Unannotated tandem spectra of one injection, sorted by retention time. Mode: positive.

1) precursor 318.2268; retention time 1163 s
m/z  intensidade
69.070  0.315
81.069  0.157
105.070  0.100
109.101  0.099
137.060  0.223
143.086  0.110
151.077  0.414
159.115  0.079
163.077  0.086
171.081  0.231
173.097  0.260
175.075  0.125
177.093  0.377
178.095  0.085
185.095  0.101
189.090  0.420
191.106  1.000
192.114  0.078
199.120  0.113
203.109  0.231
215.151  0.082
217.122  0.184
227.141  0.081
231.145  0.096
231.231  0.080
245.152  0.668
246.158  0.099
301.222  0.079

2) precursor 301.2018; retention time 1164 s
m/z  intensidade
69.069  0.198
81.071  0.061
83.084  0.064
109.100  0.086
137.060  0.132
145.103  0.097
151.075  0.281
159.080  0.162
163.077  0.062
171.081  0.169
173.098  0.229
175.074  0.069
177.091  0.467
178.094  0.062
185.095  0.074
189.093  0.212
191.107  1.000
192.110  0.126
203.106  0.120
205.125  0.076
217.124  0.168
217.154  0.101
219.135  0.122
227.141  0.102
231.138  0.112
245.155  0.604
246.159  0.116
283.207  0.076

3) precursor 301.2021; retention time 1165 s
m/z  intensidade
69.070  0.248
109.100  0.158
137.059  0.167
143.086  0.070
145.102  0.105
151.075  0.383
159.080  0.206
163.076  0.068
171.083  0.160
173.097  0.295
175.077  0.102
177.091  0.587
178.095  0.074
185.098  0.069
189.091  0.246
191.108  1.000
192.110  0.108
199.115  0.063
203.109  0.112
205.122  0.124
217.123  0.169
217.156  0.109
219.136  0.088
227.142  0.141
231.136  0.118
245.154  0.724
246.155  0.084
283.205  0.088

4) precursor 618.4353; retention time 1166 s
m/z  intensidade
151.073  0.031
177.092  0.060
189.096  0.033
191.106  0.121
192.110  0.026
245.154  0.230
246.159  0.042
283.211  0.033
301.217  1.000
302.220  0.208
303.220  0.031
318.243  0.069

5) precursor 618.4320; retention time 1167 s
m/z  intensidade
177.090  0.069
189.095  0.031
191.111  0.102
217.123  0.033
245.154  0.224
246.158  0.023
283.199  0.033
301.216  1.000
302.220  0.236
303.219  0.035
318.238  0.054

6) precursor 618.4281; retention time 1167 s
m/z  intensidade
177.091  0.061
189.089  0.030
191.106  0.114
205.131  0.021
217.121  0.021
245.153  0.273
246.157  0.059
283.210  0.022
301.216  1.000
302.219  0.208
303.215  0.045
318.243  0.049
319.242  0.027

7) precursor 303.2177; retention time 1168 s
m/z  intensidade
69.069  0.135
81.070  0.045
109.099  0.050
133.068  0.036
137.059  0.143
145.102  0.084
151.075  0.350
152.077  0.075
159.081  0.117
159.111  0.047
160.086  0.045
163.076  0.054
171.083  0.062
173.095  0.307
174.099  0.036
177.091  0.501
178.097  0.066
187.112  0.045
189.089  0.071
191.108  1.000
192.112  0.209
203.112  0.078
205.123  0.126
217.120  0.062
219.139  0.038
245.155  0.208
246.160  0.069
301.218  0.053

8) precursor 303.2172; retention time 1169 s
m/z  intensidade
69.070  0.128
81.068  0.044
109.101  0.077
137.060  0.138
145.102  0.076
151.075  0.339
152.078  0.040
155.083  0.037
159.080  0.166
163.076  0.061
171.081  0.042
173.096  0.260
174.097  0.061
177.090  0.382
178.096  0.049
187.108  0.040
189.094  0.065
191.106  1.000
192.110  0.172
203.105  0.053
205.122  0.125
217.121  0.058
219.135  0.056
231.139  0.041
245.151  0.234
246.156  0.080
283.204  0.046
301.211  0.081

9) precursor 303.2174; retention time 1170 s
m/z  intensidade
69.069  0.125
81.074  0.036
109.107  0.036
137.062  0.110
145.101  0.083
151.075  0.376
152.080  0.046
159.080  0.168
163.075  0.042
171.079  0.078
173.094  0.241
174.089  0.042
177.090  0.453
178.092  0.075
187.110  0.055
189.093  0.044
190.094  0.045
191.107  1.000
192.111  0.192
193.113  0.052
205.120  0.183
217.124  0.056
218.128  0.040
219.142  0.049
231.127  0.051
245.151  0.163
246.155  0.077
301.216  0.090

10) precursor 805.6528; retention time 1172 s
m/z  intensidade
159.098  0.035
244.151  0.040
275.275  0.066
293.285  0.129
311.298  0.062
312.294  0.045
367.312  0.042
385.333  1.000
386.333  0.316
386.388  0.112
387.334  0.074
403.334  0.058
404.340  0.058

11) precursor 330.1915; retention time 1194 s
m/z  intensidade
67.056  0.060
71.084  0.039
81.069  0.049
109.102  0.899
110.106  0.040
178.084  0.078
180.095  0.076
192.058  0.043
204.095  0.044
220.097  1.000
221.100  0.252
222.116  0.140
223.110  0.058
247.109  0.055

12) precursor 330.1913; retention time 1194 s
m/z  intensidade
67.054  0.033
85.102  0.033
109.101  0.857
109.145  0.039
110.102  0.049
178.086  0.039
206.088  0.034
220.099  1.000
221.100  0.264
222.114  0.132
223.119  0.036
274.125  0.045
274.164  0.044
276.862  0.043

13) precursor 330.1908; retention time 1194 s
m/z  intensidade
67.052  0.072
83.087  0.036
109.101  0.874
110.105  0.068
178.086  0.029
202.083  0.043
202.198  0.029
205.077  0.033
206.080  0.058
206.122  0.045
220.097  1.000
221.101  0.391
221.160  0.040
222.108  0.175
223.110  0.029
234.116  0.034
246.114  0.029
247.110  0.035
262.139  0.030
292.975  0.028

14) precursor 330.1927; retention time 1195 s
m/z  intensidade
67.055  0.057
69.073  0.062
81.070  0.028
83.085  0.034
97.101  0.036
107.084  0.028
108.148  0.033
109.100  0.709
110.105  0.052
163.090  0.048
178.082  0.033
194.125  0.028
202.111  0.036
206.080  0.081
220.098  1.000
221.103  0.368
222.111  0.193
223.117  0.054
229.122  0.027
234.113  0.028
274.147  0.047
287.168  0.027
319.302  0.044

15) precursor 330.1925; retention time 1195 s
m/z  intensidade
67.053  0.054
85.109  0.030
109.101  0.782
110.106  0.099
121.060  0.039
178.082  0.065
180.102  0.037
202.093  0.044
220.097  1.000
221.103  0.225
222.114  0.158
233.131  0.042
243.136  0.030
246.133  0.033
262.148  0.049
314.189  0.032

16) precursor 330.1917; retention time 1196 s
m/z  intensidade
67.055  0.098
71.085  0.047
81.069  0.056
95.085  0.062
97.102  0.041
109.101  1.000
110.106  0.080
117.102  0.044
174.080  0.042
178.090  0.055
185.103  0.033
205.065  0.031
206.076  0.043
220.040  0.032
220.098  0.949
221.103  0.304
222.113  0.314
246.111  0.073

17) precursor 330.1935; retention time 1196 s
m/z  intensidade
67.054  0.045
71.084  0.030
81.067  0.034
83.084  0.043
85.103  0.066
95.086  0.029
97.099  0.028
109.101  0.715
110.104  0.113
179.085  0.026
202.084  0.047
206.073  0.043
206.114  0.045
220.095  1.000
221.102  0.297
222.113  0.160
229.111  0.038
232.102  0.036
260.122  0.041
274.201  0.035
313.260  0.039
316.059  0.028

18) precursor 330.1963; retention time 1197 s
m/z  intensidade
67.054  0.046
71.086  0.204
81.069  0.063
83.082  0.047
85.098  0.081
95.087  0.157
109.102  0.715
110.110  0.060
138.171  0.044
180.104  0.045
181.091  0.043
202.088  0.053
207.081  0.049
220.097  1.000
221.101  0.281
222.111  0.257
239.228  0.059
257.241  0.042
262.154  0.041

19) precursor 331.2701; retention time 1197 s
m/z  intensidade
67.055  0.125
71.087  0.205
81.067  0.164
83.084  0.071
85.100  0.224
95.086  0.169
97.103  0.091
109.102  0.871
110.107  0.050
123.117  0.052
141.180  0.052
174.096  0.073
178.086  0.071
180.093  0.094
189.089  0.055
194.106  0.061
202.107  0.077
206.083  0.148
220.099  1.000
221.107  0.270
222.112  0.199
223.116  0.053
239.231  0.156
247.148  0.056
311.153  0.055

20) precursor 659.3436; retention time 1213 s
m/z  intensidade
191.115  0.053
203.103  0.054
243.064  0.040
245.191  0.041
246.123  0.041
257.074  0.077
261.158  0.037
300.260  0.062
301.225  0.152
302.211  0.052
313.144  1.000
314.149  0.145
315.160  0.038
323.125  0.040
341.132  0.182
342.150  0.047
343.154  0.052
343.204  0.040
440.299  0.038

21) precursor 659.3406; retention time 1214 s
m/z  intensidade
109.106  0.036
177.089  0.035
191.105  0.153
231.062  0.072
245.149  0.040
247.094  0.049
257.075  0.057
261.211  0.049
269.145  0.050
283.233  0.057
301.217  0.098
313.145  1.000
314.149  0.193
323.125  0.041
325.130  0.093
329.163  0.036
341.137  0.107
342.138  0.044
343.147  0.045
349.183  0.039

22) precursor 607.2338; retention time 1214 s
m/z  intensidade
109.124  0.495
278.216  0.614
551.326  0.634
571.465  0.485
591.255  1.000

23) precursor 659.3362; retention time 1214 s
m/z  intensidade
191.105  0.108
192.137  0.046
231.075  0.052
244.116  0.050
257.074  0.099
258.087  0.042
299.201  0.048
301.210  0.115
302.218  0.063
313.144  1.000
313.249  0.034
314.149  0.287
315.173  0.048
315.244  0.040
325.132  0.037
341.153  0.077
342.157  0.052
343.154  0.060
362.204  0.040
540.663  0.038

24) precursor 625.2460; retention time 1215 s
m/z  intensidade
291.054  0.698
521.252  0.581
538.234  1.000
538.310  0.860
565.250  0.953
566.267  0.570
581.294  0.651
608.322  0.849

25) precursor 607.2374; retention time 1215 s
m/z  intensidade
161.094  0.691
587.016  0.583
591.260  1.000
591.330  0.833

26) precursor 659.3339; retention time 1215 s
m/z  intensidade
191.107  0.115
207.103  0.069
244.069  0.050
257.080  0.075
259.085  0.072
295.134  0.183
301.222  0.197
302.218  0.059
313.143  1.000
314.149  0.189
315.147  0.060
317.219  0.083
341.136  0.113
342.155  0.060
343.147  0.051
344.135  0.067
479.353  0.052
499.275  0.057
627.340  0.054
641.346  0.050

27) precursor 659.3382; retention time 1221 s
m/z  intensidade
177.096  0.085
191.105  0.206
244.066  0.058
257.085  0.058
258.074  0.048
295.140  0.044
299.204  0.036
301.211  0.187
301.251  0.066
302.222  0.071
313.144  1.000
313.238  0.056
314.142  0.222
315.152  0.041
315.188  0.052
341.128  0.131
342.136  0.051
359.183  0.052

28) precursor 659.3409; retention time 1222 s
m/z  intensidade
177.091  0.046
191.102  0.165
205.104  0.042
244.073  0.053
248.105  0.031
257.078  0.075
283.212  0.033
299.225  0.038
301.213  0.126
302.224  0.050
311.171  0.035
313.142  1.000
314.148  0.299
314.248  0.036
315.148  0.033
323.133  0.066
325.140  0.057
341.137  0.097
342.180  0.031
343.154  0.043
359.145  0.052
430.954  0.034
629.185  0.033
659.341  0.049

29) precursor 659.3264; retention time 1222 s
m/z  intensidade
151.073  0.029
165.179  0.031
177.093  0.049
189.175  0.036
191.106  0.137
231.062  0.043
243.167  0.032
244.066  0.030
244.096  0.037
245.152  0.048
257.076  0.092
283.207  0.029
296.141  0.032
299.196  0.044
301.221  0.118
313.143  1.000
314.147  0.219
323.131  0.047
325.146  0.041
327.159  0.032
327.234  0.033
341.132  0.119
342.141  0.028
343.151  0.035
345.144  0.035
359.160  0.033

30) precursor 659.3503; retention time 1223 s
m/z  intensidade
109.102  0.029
151.141  0.029
191.109  0.103
192.108  0.033
231.080  0.041
234.144  0.031
257.083  0.119
259.069  0.038
295.133  0.045
299.199  0.053
301.213  0.129
302.218  0.046
313.142  1.000
314.143  0.245
314.213  0.035
315.182  0.035
323.128  0.065
325.146  0.052
341.136  0.159
498.438  0.032
643.353  0.027
657.333  0.039
659.353  0.051

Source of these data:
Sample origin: Myoporum insulare
MS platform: micrOTOF-Q II
This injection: material: leaf extract; setting: widespread; phylogenetic clade: ag
Dataset: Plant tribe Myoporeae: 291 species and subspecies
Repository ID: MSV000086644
